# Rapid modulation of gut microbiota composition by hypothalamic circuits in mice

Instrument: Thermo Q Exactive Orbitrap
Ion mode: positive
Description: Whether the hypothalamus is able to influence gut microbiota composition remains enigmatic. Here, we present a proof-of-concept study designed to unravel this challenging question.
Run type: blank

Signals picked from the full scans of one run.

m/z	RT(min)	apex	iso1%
158.118	1.03	9.9e4	-
83.054	1.03	9.5e4	-
222.149	1.03	9.5e4	-
201.123	1.03	8.9e4	-
133.086	1.03	8.8e4	-
161.092	1.03	8.2e4	-
171.076	1.03	7.3e4	-
136.076	1.03	7.3e4	-
192.102	1.03	7.0e4	-
127.050	1.03	6.7e4	-
169.097	1.03	6.6e4	-
229.154	1.03	6.1e4	-
220.133	1.03	5.3e4	-
181.097	1.03	4.4e4	-
160.097	1.03	3.9e4	-
185.128	1.08	4.8e5	12
250.180	1.08	2.6e5	-
180.102	1.08	2.2e5	-
228.159	1.08	2.2e5	-
214.144	1.08	1.7e5	-
200.128	1.08	1.6e5	-
123.092	1.08	1.4e5	-
189.052	1.08	1.1e5	-
164.107	1.08	8.8e4	-
140.071	1.08	7.4e4	-
564.358	1.08	6.9e4	-
124.076	1.14	5.0e5	8
178.122	1.14	2.6e5	-
202.144	1.14	1.6e5	-
234.149	1.14	1.3e5	-
254.175	1.14	8.9e4	-
216.196	1.14	3.9e4	-
150.091	1.19	3.3e5	-
154.122	1.19	3.3e5	-
206.117	1.19	3.2e5	-
166.122	1.19	2.5e5	-
192.175	1.19	1.7e5	-
98.056	1.19	1.2e5	-
206.190	1.19	9.2e4	-
134.096	1.19	7.5e4	-
220.206	1.19	6.9e4	-
85.076	1.19	6.2e4	-
122.060	1.19	5.9e4	-
170.096	1.19	5.9e4	-
171.138	1.19	3.4e4	-
230.211	1.19	3.3e4	-
179.118	1.19	3.0e4	-
123.085	1.25	4.3e5	-
62.060	1.25	4.2e5	-
76.039	1.25	4.1e5	-
60.081	1.25	4.0e5	-
174.128	1.25	3.3e5	12
268.190	1.25	2.1e5	-
266.173	1.25	1.7e5	-
162.066	1.25	9.2e4	-
178.159	1.25	7.9e4	-
112.087	1.25	7.8e4	-
117.066	1.25	3.5e4	-
202.130	1.25	3.3e4	-
77.091	1.25	3.3e4	-
420.331	1.25	2.8e4	-
126.128	1.25	2.6e4	-
137.107	1.25	2.5e4	-
146.096	1.30	4.1e5	-
94.065	1.30	3.9e5	-
144.081	1.30	2.8e5	-
148.112	1.30	2.8e5	-
212.164	1.30	1.3e5	-
98.071	1.30	8.3e4	-
111.044	1.30	3.4e4	-
200.104	1.36	2.0e5	-
83.040	1.41	1.4e5	-
60.081	1.46	3.5e5	-
130.050	1.46	2.1e5	-
89.060	1.46	1.4e5	-
261.131	1.46	1.2e5	-
145.979	1.46	3.5e4	-
157.170	1.46	3.3e4	-
369.351	1.46	3.1e4	-
213.123	1.46	3.1e4	-
158.093	1.46	2.8e4	-
192.077	1.46	2.7e4	-
125.096	1.52	3.7e5	-
283.175	1.52	2.7e5	-
156.102	1.52	2.7e5	-
89.071	1.52	2.4e5	-
156.138	1.52	2.2e5	-
171.113	1.52	1.4e5	-
125.079	1.52	1.4e5	-
97.040	1.52	1.2e5	-
203.139	1.52	9.9e4	-
133.061	1.52	3.1e4	-
298.186	1.52	2.3e4	-
277.201	1.52	2.0e4	-
206.139	1.58	3.6e5	-
83.040	1.58	1.7e5	-
81.025	1.58	5.4e4	-
202.107	1.58	5.1e4	-
170.081	1.58	2.2e4	-
144.138	1.58	2.2e4	-
